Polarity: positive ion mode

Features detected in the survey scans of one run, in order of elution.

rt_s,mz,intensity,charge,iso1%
199,774.340,3.9e3,-,-
199,819.147,1.1e4,-,-
199,909.936,6.6e3,-,-
199,744.954,6.1e3,-,-
199,910.277,4.3e3,-,-
199,744.772,1.1e4,-,-
199,910.053,8.1e3,-,-
199,714.808,7.8e3,-,-
199,664.619,7.5e3,-,-
199,906.100,6.0e3,-,-
199,830.845,5.5e3,-,-
199,743.394,3.9e3,3,96
200,987.727,2.8e4,1,11
200,987.474,2.7e4,2,78
200,988.226,1.3e4,-,-
200,987.224,1.2e4,-,-
200,779.612,1.0e4,-,-
200,857.472,8.7e3,-,-
200,247.086,6.8e3,-,-
200,797.973,6.7e3,-,-
200,797.775,6.4e3,-,-
200,798.171,5.7e3,-,-
200,767.007,5.4e3,-,-
200,790.181,4.2e3,-,-
200,604.628,3.9e3,-,-
200,790.585,3.7e3,-,-
200,185.114,3.0e4,-,-
200,769.524,2.5e4,-,-
200,650.979,2.1e4,-,-
200,651.133,1.9e4,-,-
200,714.645,1.0e4,-,-
200,705.647,7.6e3,-,-
200,712.228,7.5e3,-,-
200,952.630,5.2e3,-,-
200,712.368,5.1e3,-,-
200,996.507,4.8e3,-,-
200,952.851,4.3e3,-,-
200,944.177,4.2e3,-,-
200,952.740,4.2e3,-,-
200,996.962,3.8e3,2,73
200,705.478,2.1e4,-,-
200,830.675,9.2e3,-,-
200,689.019,6.6e3,3,111
200,905.915,6.4e3,-,-
200,952.525,6.0e3,-,-
200,772.700,5.8e3,-,-
200,472.277,5.5e3,-,-
200,849.763,5.1e3,-,-
201,651.289,8.3e3,-,-
201,772.785,5.5e3,-,-
201,771.155,4.2e3,-,-
201,846.269,2.3e4,-,-
201,664.745,5.0e3,-,-
201,952.406,4.2e3,-,-
201,240.150,2.1e4,1,15
201,555.256,4.0e3,-,-
201,939.739,1.6e4,3,151
201,678.850,1.3e4,2,79
201,769.614,1.3e4,-,-
201,370.505,5.5e3,3,67
202,939.956,2.5e4,-,-
202,939.846,2.2e4,3,93
202,940.297,1.4e4,-,-
202,846.569,6.4e3,-,-
202,849.961,4.9e3,-,-
202,255.942,1.1e4,-,-
202,846.468,1.0e4,-,-
202,639.357,6.3e3,-,-
202,639.031,5.9e3,-,-
202,257.975,4.8e3,-,-
202,218.974,4.1e3,-,-
202,641.247,4.2e3,3,125
203,998.564,1.1e4,-,-
203,942.885,5.2e3,2,84
203,830.660,1.7e4,-,-
203,998.747,1.4e4,-,-
203,922.837,1.2e4,-,-
204,830.355,2.5e4,-,-
204,754.962,2.3e4,-,-
204,922.618,1.9e4,-,-
204,692.301,8.8e3,-,-
204,830.861,7.6e3,-,-
204,830.459,2.4e4,-,-
204,922.396,1.9e4,3,84
204,922.506,1.7e4,-,-
204,692.134,1.0e4,-,-
204,755.330,9.9e3,-,-
204,933.060,8.7e3,-,-
204,932.884,8.2e3,-,-
204,923.056,5.1e3,-,-
204,834.252,4.2e3,-,-
204,888.112,3.8e3,-,-
204,926.832,3.8e3,-,-
204,991.311,1.2e4,-,-
204,922.944,8.2e3,-,-
204,692.467,5.0e3,-,-
204,427.678,4.1e3,-,-
205,655.340,4.4e3,1,56
205,764.602,6.5e3,-,-
205,695.283,6.0e3,-,-
